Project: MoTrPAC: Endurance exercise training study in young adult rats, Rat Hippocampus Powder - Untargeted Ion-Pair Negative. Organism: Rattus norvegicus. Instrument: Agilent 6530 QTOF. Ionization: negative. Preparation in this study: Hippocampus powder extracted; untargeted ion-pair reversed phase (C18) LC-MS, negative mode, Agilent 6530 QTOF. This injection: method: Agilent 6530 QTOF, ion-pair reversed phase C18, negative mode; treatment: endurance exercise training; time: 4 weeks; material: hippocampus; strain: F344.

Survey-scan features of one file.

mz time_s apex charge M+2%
414.976 122 1.3e3 - -
397.005 123 2.4e3 - -
474.969 123 2.0e3 - -
250.971 123 1.6e3 - -
451.039 123 1.6e3 - -
234.956 123 1.5e3 - -
479.002 123 1.4e3 - -
498.981 123 1.2e3 - -
736.964 123 1.1e3 - -
430.971 123 1.1e3 - -
556.972 124 2.5e3 1 -
562.987 124 1.4e3 - -
456.996 124 1.4e3 - -
656.958 124 1.4e3 - -
374.992 124 1.4e3 - -
332.976 124 1.2e3 - -
572.963 124 1.2e3 - -
217.032 124 1.2e3 - -
420.058 127 1.2e3 - -
442.041 128 1.6e3 - -
333.142 129 1.7e3 - -
497.152 129 1.3e3 - -
513.116 129 1.2e3 - -
580.163 130 1.4e3 - -
236.004 130 1.3e3 - -
152.030 130 1.2e3 - -
180.067 131 5.1e3 - -
409.130 131 2.1e3 - -
491.131 131 1.6e3 - -
586.184 131 1.6e3 - -
338.056 131 1.5e3 - -
383.125 131 1.2e3 - -
339.163 131 1.2e3 - -
530.185 132 1.8e3 - -
405.104 132 1.5e3 - -
562.206 132 1.4e3 - -
531.089 132 1.1e3 - -
573.133 132 1.1e3 - -
415.148 133 1.8e3 - -
250.952 133 1.5e3 - -
486.221 133 1.5e3 - -
568.224 133 1.1e3 - -
480.202 134 1.8e3 - -
463.012 136 1.4e3 - -
452.083 137 2.6e3 - -
534.081 138 2.0e3 - -
205.036 138 1.7e3 - -
470.056 139 1.6e3 - -
424.137 140 3.1e3 - -
612.202 140 1.7e3 - -
699.115 140 1.4e3 - -
388.053 140 1.4e3 - -
465.145 140 1.3e3 - -
458.104 140 1.2e3 - -
463.144 140 1.1e3 - -
729.183 140 1.1e3 - -
436.243 141 5.3e3 1 -
212.090 141 3.1e3 - -
594.230 141 3.0e3 - -
541.128 141 2.3e3 - -
543.203 141 2.3e3 1 -
288.077 141 2.1e3 - -
647.183 141 2.1e3 - -
417.076 141 2.1e3 - -
529.176 141 2.1e3 - -
490.097 141 2.1e3 - -
600.249 141 2.0e3 - -
665.303 141 2.0e3 - -
132.924 141 1.9e3 - -
552.058 141 1.9e3 - -
536.218 141 1.4e3 - -
694.206 141 1.3e3 - -
594.082 141 1.1e3 - -
549.216 142 5.1e3 1 -
441.153 142 4.2e3 - -
518.246 142 4.1e3 1 -
512.226 142 3.5e3 1 -
365.169 142 3.4e3 - -
523.156 142 3.1e3 - -
130.088 142 3.0e3 - -
447.172 142 2.8e3 - -
442.262 142 2.4e3 - -
530.199 142 2.4e3 - -
110.025 142 2.1e3 - -
720.267 142 2.0e3 - -
448.194 142 1.9e3 - -
595.339 142 1.7e3 - -
718.255 142 1.5e3 - -
377.122 142 1.4e3 - -
601.269 142 1.4e3 - -
645.169 142 1.3e3 - -
423.082 142 1.3e3 - -
815.264 142 1.2e3 - -
651.185 142 1.2e3 - -
778.276 142 1.2e3 - -
682.253 142 1.2e3 - -
492.095 142 1.2e3 - -
687.161 142 1.2e3 - -
855.367 142 1.2e3 - -
776.216 142 1.2e3 - -
534.216 142 1.1e3 - -
517.137 142 1.1e3 - -
124.008 142 1.1e3 - -
561.171 143 5.0e3 1 57
359.150 143 4.5e3 - -
430.077 143 3.8e3 - -
289.184 143 3.8e3 - -
643.173 143 3.4e3 - -
696.275 143 3.3e3 - -
714.246 143 3.1e3 1 -
631.220 143 3.0e3 1 -
555.235 143 2.7e3 - -
589.320 143 2.6e3 - -
558.165 143 2.6e3 - -
671.324 143 2.3e3 - -
649.195 143 2.1e3 - -
459.127 143 2.1e3 - -
583.300 143 2.0e3 - -
565.187 143 1.9e3 - -
432.072 143 1.8e3 - -
676.234 143 1.7e3 - -
599.141 143 1.4e3 - -
674.147 143 1.4e3 - -
454.216 143 1.4e3 - -
547.149 143 1.4e3 - -
479.147 143 1.3e3 - -
379.172 143 1.2e3 - -
617.112 143 1.2e3 - -
676.138 143 1.1e3 - -
831.223 143 1.1e3 - -
689.132 143 1.1e3 - -
402.159 144 4.3e3 - -
625.201 144 4.0e3 - -
702.294 144 3.0e3 - -
567.191 144 2.6e3 - -
412.112 144 2.0e3 - -
524.265 144 1.7e3 - -
564.181 144 1.7e3 - -
796.247 144 1.6e3 - -
200.057 144 1.6e3 - -
867.319 144 1.5e3 - -
583.153 144 1.5e3 - -
543.124 144 1.4e3 - -
665.159 144 1.3e3 - -
514.079 144 1.3e3 - -
461.120 144 1.2e3 - -
629.151 144 1.2e3 - -
784.296 144 1.1e3 - -
130.945 145 3.8e3 - -
512.080 145 3.4e3 - -
487.090 145 2.2e3 - -
111.022 145 1.9e3 - -
572.100 145 1.8e3 - -
623.132 145 1.8e3 - -
536.057 145 1.7e3 - -
701.096 145 1.5e3 - -
574.099 145 1.5e3 - -
656.171 145 1.5e3 - -
725.175 145 1.4e3 - -
436.096 145 1.4e3 - -
809.247 145 1.2e3 - -
807.179 145 1.1e3 - -
478.142 146 4.5e3 - -
543.051 146 2.7e3 1 57
99.926 146 2.0e3 - -
662.189 146 2.0e3 - -
500.125 146 1.7e3 - -
546.041 146 1.6e3 - -
325.986 146 1.3e3 - -
472.125 147 4.4e3 - -
509.114 147 4.3e3 - -
360.999 147 4.1e3 1 -
554.128 147 3.4e3 - -
576.109 147 2.4e3 - -
117.929 147 2.2e3 - -
588.066 147 2.0e3 - -
540.043 147 1.9e3 - -
605.160 147 1.9e3 - -
591.119 147 1.7e3 - -
628.043 147 1.6e3 - -
585.100 147 1.3e3 - -
325.065 148 3.9e3 - -
441.006 148 2.8e3 - -
423.034 148 2.5e3 - -
516.991 148 2.2e3 - -
565.031 148 1.8e3 - -
407.068 148 1.8e3 - -
696.124 148 1.5e3 - -
376.098 148 1.5e3 - -
443.002 148 1.4e3 - -
610.057 148 1.4e3 - -
114.934 148 1.2e3 - -
510.110 148 1.2e3 - -
416.018 148 1.2e3 - -
612.051 148 1.1e3 - -
692.058 148 1.1e3 - -
560.147 149 1.8e3 - -
552.059 149 1.6e3 - -
429.049 149 1.5e3 - -
446.066 149 1.4e3 - -
378.118 149 1.4e3 - -
634.055 149 1.4e3 - -
347.047 149 1.4e3 - -
382.979 149 1.3e3 - -
100.934 149 1.3e3 - -
590.060 149 1.2e3 - -
401.051 150 3.3e3 - -
134.047 150 2.7e3 - -
505.035 150 2.6e3 1 -
370.080 150 2.5e3 - -
483.054 150 1.8e3 - -
523.008 150 1.8e3 - -
463.005 150 1.7e3 - -
540.103 151 1.2e3 - -
115.921 152 1.1e3 - -
524.994 152 1.1e3 - -
299.005 153 1.4e3 - -
614.979 153 1.1e3 - -
141.017 154 2.5e3 - -
474.967 154 2.0e3 - -
720.968 154 1.1e3 - -
556.971 155 2.9e3 - -
620.993 155 1.2e3 - -
714.957 155 1.1e3 - -
1037.931 156 4.3e3 - -
463.011 156 2.1e3 - -
638.972 156 2.1e3 - -
538.995 156 1.9e3 - -
374.992 156 1.8e3 - -
234.976 156 1.5e3 - -
702.997 156 1.3e3 - -
422.998 157 1.8e3 - -
656.949 157 1.6e3 - -
662.987 157 1.5e3 - -
616.924 157 1.3e3 - -
614.921 157 1.1e3 - -
480.985 158 2.1e3 - -
498.981 158 1.7e3 - -
456.995 158 1.7e3 - -
392.966 158 1.6e3 - -
580.984 158 1.5e3 - -
562.987 158 1.5e3 - -
574.951 158 1.4e3 - -
398.982 158 1.2e3 - -
504.997 158 1.1e3 - -
478.981 158 1.1e3 - -
381.009 159 1.7e3 - -
545.012 159 1.5e3 - -
650.930 159 1.4e3 - -
640.964 160 1.1e3 - -
516.955 161 1.8e3 - -
576.939 161 1.5e3 - -
534.914 161 1.1e3 - -
632.953 162 1.2e3 - -
558.965 162 1.2e3 - -
982.017 172 1.3e3 - -
216.854 174 2.6e3 - -
130.945 180 1.8e3 - -
129.061 181 1.5e3 - -
1051.946 189 1.1e3 - -
141.017 190 1.6e3 - -
538.998 190 1.2e3 - -
680.959 191 1.2e3 - -
422.997 192 1.4e3 - -
299.005 192 1.2e3 - -
504.999 192 1.2e3 - -
463.013 193 1.2e3 - -
474.969 195 1.2e3 - -
516.956 196 1.7e3 1 -
574.943 196 1.2e3 - -
511.948 196 1.2e3 - -
605.915 197 1.5e3 - -
159.940 197 1.4e3 - -
580.987 197 1.3e3 - -
434.953 197 1.2e3 - -
392.965 199 1.2e3 - -
158.939 201 5.3e3 - -
102.976 203 1.4e3 - -
234.976 205 1.6e3 - -
118.925 207 1.1e3 - -
598.955 208 1.7e3 - -
199.851 212 1.4e3 - -
538.035 213 1.3e3 - -
1079.941 213 1.1e3 - -
366.999 218 4.7e3 - -
267.073 218 2.1e3 - -
436.109 218 1.3e3 - -
617.098 218 1.1e3 - -
100.934 219 4.1e3 - -
349.018 219 1.9e3 - -
185.971 219 1.4e3 - -
678.065 219 1.3e3 - -
201.981 220 5.0e3 - -
415.131 220 1.3e3 - -
98.025 222 1.3e3 - -
315.081 223 5.4e3 - -
293.099 223 1.7e3 - -
347.017 223 1.3e3 - -
128.035 224 5.2e3 - -
478.098 224 2.0e3 - -
202.984 224 1.4e3 - -
414.127 225 5.8e3 - -
165.960 225 1.5e3 - -
227.961 227 4.1e3 - -
243.976 227 1.9e3 - -
346.012 227 1.5e3 - -
181.976 227 1.3e3 - -
368.000 229 2.2e3 - -
369.000 231 1.1e3 - -
353.029 233 1.7e3 - -
337.063 233 1.6e3 - -
516.049 234 1.2e3 - -
522.062 234 1.2e3 - -
723.029 236 1.2e3 - -
515.046 238 2.3e3 - -
722.028 238 1.5e3 - -
700.046 238 1.3e3 - -
537.026 238 1.2e3 - -
706.062 238 1.2e3 1 -
359.044 239 1.2e3 - -
216.854 242 1.7e3 - -
429.137 243 1.3e3 - -
1079.943 243 1.2e3 - -
201.956 244 1.1e3 - -
158.939 245 5.5e3 1 -
234.975 245 1.1e3 - -
217.004 246 1.3e3 - -
118.926 246 1.2e3 - -
102.976 246 1.1e3 - -
365.918 247 1.2e3 - -
130.944 247 1.2e3 - -
415.122 252 2.0e3 - -
698.213 253 1.9e3 1 -
303.015 254 1.4e3 - -
309.032 254 1.4e3 - -
601.071 255 1.8e3 - -
639.974 256 1.2e3 - -
322.983 256 1.2e3 - -
100.934 257 4.2e3 - -
622.002 257 2.5e3 1 -
88.041 257 1.1e3 - -
125.966 258 4.4e3 1 -
320.988 258 3.5e3 - -
472.999 258 2.2e3 1 -
318.987 258 2.0e3 - -
133.924 258 1.2e3 - -
436.052 259 5.3e3 1 -
232.957 259 2.4e3 - -
113.926 261 1.1e3 - -
317.980 262 1.7e3 - -
442.070 263 1.4e3 - -
643.985 265 1.1e3 - -
498.174 267 2.8e3 1 -
465.062 268 1.2e3 - -
365.135 269 2.8e3 - -
216.854 275 1.4e3 - -
552.976 277 1.1e3 - -
199.851 278 1.8e3 - -
498.019 278 1.2e3 - -
509.121 278 1.1e3 - -
337.026 279 1.5e3 - -
130.944 280 2.9e3 - -
102.976 280 2.5e3 - -
164.071 280 1.1e3 - -
442.083 281 1.5e3 1 -
427.119 281 1.3e3 - -
404.064 284 1.1e3 - -
983.001 290 5.6e3 - -
966.000 290 5.1e3 1 -
1062.020 290 3.6e3 - -
1023.979 290 3.1e3 - -
652.178 290 1.5e3 - -
201.958 291 2.0e3 - -
118.925 291 2.0e3 - -
603.041 292 1.8e3 - -
975.206 293 3.5e3 1 -
234.976 293 1.7e3 - -
620.137 293 1.1e3 - -
569.103 294 3.7e3 1 -
645.089 294 1.9e3 1 -
997.190 294 1.8e3 1 -
660.055 294 1.4e3 - -
428.026 295 5.0e3 1 -
634.154 295 1.1e3 - -
627.018 296 2.0e3 - -
585.073 296 1.4e3 - -
601.039 296 1.3e3 - -
447.922 297 1.2e3 - -
217.003 299 2.2e3 - -
511.952 299 1.1e3 - -
141.017 303 1.5e3 - -
605.910 306 1.2e3 - -
159.940 307 1.7e3 - -
365.919 307 1.5e3 - -
529.926 310 2.0e3 1 -
216.854 310 1.4e3 - -
291.989 311 1.2e3 - -
579.968 313 1.4e3 - -
558.990 313 1.2e3 - -
557.984 314 1.6e3 - -
